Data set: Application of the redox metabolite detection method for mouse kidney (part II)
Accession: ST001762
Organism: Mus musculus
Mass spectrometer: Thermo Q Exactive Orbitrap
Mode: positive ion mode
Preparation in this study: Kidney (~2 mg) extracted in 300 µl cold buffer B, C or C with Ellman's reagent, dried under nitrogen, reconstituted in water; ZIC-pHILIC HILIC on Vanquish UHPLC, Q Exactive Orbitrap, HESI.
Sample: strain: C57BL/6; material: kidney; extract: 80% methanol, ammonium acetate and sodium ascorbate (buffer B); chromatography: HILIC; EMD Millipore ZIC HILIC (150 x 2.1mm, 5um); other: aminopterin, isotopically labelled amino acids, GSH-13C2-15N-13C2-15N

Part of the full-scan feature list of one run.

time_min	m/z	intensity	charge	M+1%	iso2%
9.81	399.144	1.7e7	1	17	4
9.81	206.055	3.7e6	1	5	-
9.81	301.127	3.4e6	1	8	-
9.81	560.079	2.1e6	1	17	-
9.81	185.071	9.0e5	-	-	-
9.84	184.073	2.9e8	1	5	1
9.84	367.139	1.1e7	1	11	2
9.84	427.106	8.8e5	1	13	-
9.86	88.039	9.5e5	-	-	-
9.86	125.000	6.6e5	-	-	-
9.89	262.050	1.2e7	-	-	-
9.89	134.045	1.1e7	1	5	2
9.89	116.034	1.2e6	-	-	-
9.91	173.021	5.9e6	1	3	-
9.91	162.076	1.3e6	-	-	-
9.91	184.084	1.3e6	-	-	-
9.91	378.069	9.5e5	-	-	-
9.91	98.984	7.0e5	-	-	-
9.94	176.103	4.7e6	1	6	-
9.94	159.076	2.2e6	1	7	-
9.94	306.058	8.0e5	-	-	-
9.96	195.003	1.4e6	-	-	-
9.96	259.140	8.7e5	1	12	-
9.96	139.123	6.9e5	-	-	-
9.99	130.050	9.3e5	-	-	-
10.01	428.037	8.8e6	1	10	3
10.01	178.071	1.0e6	1	7	-
10.01	450.019	8.2e5	1	11	-
10.01	275.052	6.8e5	-	-	-
10.05	335.064	8.3e5	1	12	-
10.08	166.071	3.2e6	1	6	3
10.08	325.043	3.0e6	1	11	-
10.12	276.119	9.9e6	1	10	1
10.12	205.082	6.8e6	1	8	1
10.12	608.089	2.9e6	1	17	5
10.12	298.052	1.7e6	1	8	8
10.12	272.160	9.9e5	1	13	-
10.12	300.084	9.1e5	1	9	-
10.12	204.087	8.7e5	1	9	62
10.12	245.113	7.5e5	1	11	-
10.12	144.982	7.5e5	-	-	-
10.12	420.163	7.4e5	1	17	-
10.12	630.072	6.5e5	1	21	-
10.12	212.043	6.4e5	-	-	-
10.16	489.115	5.3e6	1	16	4
10.16	74.097	4.0e6	-	-	-
10.19	273.119	6.4e5	1	10	-
10.19	176.067	5.9e5	-	-	-
10.27	367.121	9.0e5	1	12	-
10.30	261.144	7.0e5	1	10	-
10.37	349.054	4.6e6	1	12	2
10.37	371.036	1.1e6	1	11	-
10.37	137.046	8.3e5	-	-	-
10.45	74.097	3.7e6	-	-	-
10.45	241.031	1.1e6	1	8	-
10.45	234.108	8.3e5	1	9	-
10.45	289.150	7.5e5	1	12	10
10.52	262.139	4.0e6	1	12	1
10.52	164.008	1.6e6	1	2	-
10.52	273.119	7.6e5	1	9	-
10.56	142.026	8.2e6	1	2	1
10.56	283.045	2.1e6	1	4	-
10.56	308.091	1.4e6	-	-	-
10.56	305.027	1.1e6	1	4	-
10.59	324.059	6.0e5	-	-	-
10.66	258.110	8.5e6	1	8	-
10.66	132.077	2.4e6	-	-	-
10.66	338.076	1.8e6	1	9	-
10.66	314.074	8.4e5	1	10	-
10.66	162.112	7.1e5	-	-	-
10.77	437.134	7.6e6	1	17	4
10.77	276.155	7.8e5	1	13	-
10.81	290.134	4.3e6	1	13	2
10.81	219.134	1.5e6	1	9	-
10.85	447.068	1.7e6	1	11	3
10.85	247.140	9.7e5	1	10	-
10.85	257.089	7.4e5	1	8	-
10.85	319.197	7.0e5	1	14	-
10.88	203.053	3.2e6	1	6	-
10.88	389.132	2.0e6	1	12	-
10.88	383.116	1.8e6	1	14	3
10.88	305.145	1.5e6	1	11	-
10.92	289.187	1.2e6	1	13	-
10.92	285.121	8.5e5	1	9	-
10.92	275.160	8.1e5	1	12	-
10.95	104.107	6.9e6	-	-	-
10.95	291.155	1.2e6	1	14	-
10.99	405.009	1.4e6	1	10	-
10.99	319.161	1.3e6	1	14	5
10.99	584.089	6.9e5	1	17	4
11.03	484.117	2.5e6	1	18	8
11.03	276.119	5.8e5	1	11	-
11.14	364.065	8.6e6	1	11	2
11.14	358.113	7.2e6	1	16	3
11.14	380.095	3.3e6	1	16	3
11.14	386.047	1.8e6	1	11	-
11.14	396.069	9.9e5	1	16	6
11.17	291.130	1.1e6	1	12	7
11.19	744.083	3.4e6	1	16	5
11.24	372.545	6.6e5	-	-	-
11.28	427.095	1.3e7	1	15	8
11.28	277.103	1.2e7	1	10	1
11.28	105.110	5.6e6	1	4	-
11.28	449.077	2.9e6	1	15	8
11.28	123.055	1.8e6	1	7	-
11.28	205.118	1.1e6	1	9	-
11.28	104.110	6.5e5	-	-	-
11.28	309.165	6.4e5	1	12	-
11.28	483.015	6.2e5	-	-	-
11.32	299.085	7.5e5	1	9	-
11.35	258.110	3.6e7	1	8	-
11.35	132.077	8.8e6	-	-	-
11.35	130.050	1.1e6	-	-	-
11.35	147.076	1.0e6	-	-	-
11.35	205.068	6.8e5	-	-	-
11.35	104.111	5.9e5	-	-	-
11.39	104.107	9.6e7	-	-	-
11.39	74.096	4.0e6	-	-	-
11.43	243.074	1.1e7	1	6	1
11.43	265.056	2.4e6	1	6	-
11.43	485.141	6.8e5	1	12	-
11.50	311.102	1.2e6	1	12	5
11.72	74.097	3.2e6	-	-	-
11.72	175.144	1.2e6	1	9	-
11.79	635.142	1.7e6	1	25	10
11.83	613.159	9.0e6	1	25	9
11.83	307.083	1.9e6	2	24	-
12.04	203.150	1.5e6	1	8	-
12.04	309.165	6.0e5	1	11	-
12.52	298.187	8.0e5	1	13	-
12.52	112.087	6.8e5	1	6	-
12.77	405.009	1.2e6	1	10	4
12.77	598.069	1.1e6	1	17	5
12.77	603.024	7.5e5	1	16	-
12.77	798.866	6.0e5	-	-	-
12.81	189.160	4.8e6	1	10	-
12.84	133.097	6.5e5	-	-	-
12.88	116.071	7.3e5	1	6	-
13.28	276.196	1.7e6	1	21	-
13.43	258.110	4.1e7	-	-	-
13.43	132.077	5.9e6	-	-	-
13.43	104.107	3.7e6	-	-	-
13.43	184.073	2.7e6	-	-	-
13.43	148.060	2.6e6	-	-	-
13.43	348.070	1.3e6	-	-	-
13.43	130.050	8.9e5	-	-	-
13.43	162.076	8.7e5	-	-	-
13.43	205.068	7.2e5	-	-	-
13.46	161.128	1.2e6	1	7	-
13.64	258.110	6.2e5	-	-	-
13.79	258.110	2.2e7	-	-	-
13.79	104.107	3.4e6	-	-	-
13.79	148.060	1.8e6	-	-	-
13.79	184.073	1.6e6	-	-	-
13.79	147.076	1.1e6	-	-	-
13.79	205.068	8.8e5	-	-	-
13.79	162.076	7.5e5	-	-	-
13.79	348.070	6.9e5	-	-	-
13.79	130.050	6.3e5	-	-	-
13.97	258.110	2.0e6	-	-	-
14.13	258.110	1.5e6	-	-	-
14.16	147.113	5.1e6	1	6	-
14.16	130.086	1.7e6	-	-	-
14.16	155.127	7.1e5	-	-	-
14.28	246.181	2.6e6	1	12	1
14.51	258.110	6.9e5	-	-	-
14.71	175.119	2.4e7	1	6	-
14.78	175.119	2.3e7	1	7	-
14.78	185.127	5.2e6	-	-	-
15.53	258.110	6.3e5	-	-	-
16.38	139.123	8.4e5	-	-	-
17.15	139.123	8.7e5	-	-	-
17.73	139.123	9.4e5	-	-	-
18.17	139.123	9.6e5	-	-	-
18.52	113.107	8.4e5	-	-	-
19.25	128.953	5.5e6	-	-	-
19.65	234.917	4.1e6	1	3	-
19.65	318.900	9.3e5	-	-	-
19.65	486.839	7.5e5	-	-	-
19.67	552.811	8.3e5	-	-	-
19.77	424.864	6.5e5	-	-	-
19.80	128.953	9.8e6	1	1	1
19.80	274.910	3.3e6	1	3	2
19.80	340.882	2.2e6	-	-	-
19.80	168.946	2.0e6	-	-	-
19.80	380.874	1.5e6	1	4	-
19.80	446.846	1.5e6	1	5	-
19.95	144.927	1.3e6	-	-	-
20.02	290.884	6.9e5	-	-	-
20.05	250.891	9.7e5	1	3	9
20.07	144.927	2.7e6	-	-	-
20.07	184.920	6.3e5	-	-	-
20.10	160.901	1.9e6	-	-	-
20.12	266.865	7.4e5	-	-	-
20.17	200.894	6.3e5	-	-	-
20.22	160.901	2.7e6	-	-	-
20.27	176.875	3.1e6	-	-	-
20.37	176.875	4.1e6	-	-	-
20.37	298.813	8.8e5	-	-	-
20.57	176.875	5.3e6	-	-	-
20.57	178.873	1.1e6	-	-	-
20.65	94.930	1.2e6	-	-	-
20.65	314.787	7.3e5	-	-	-
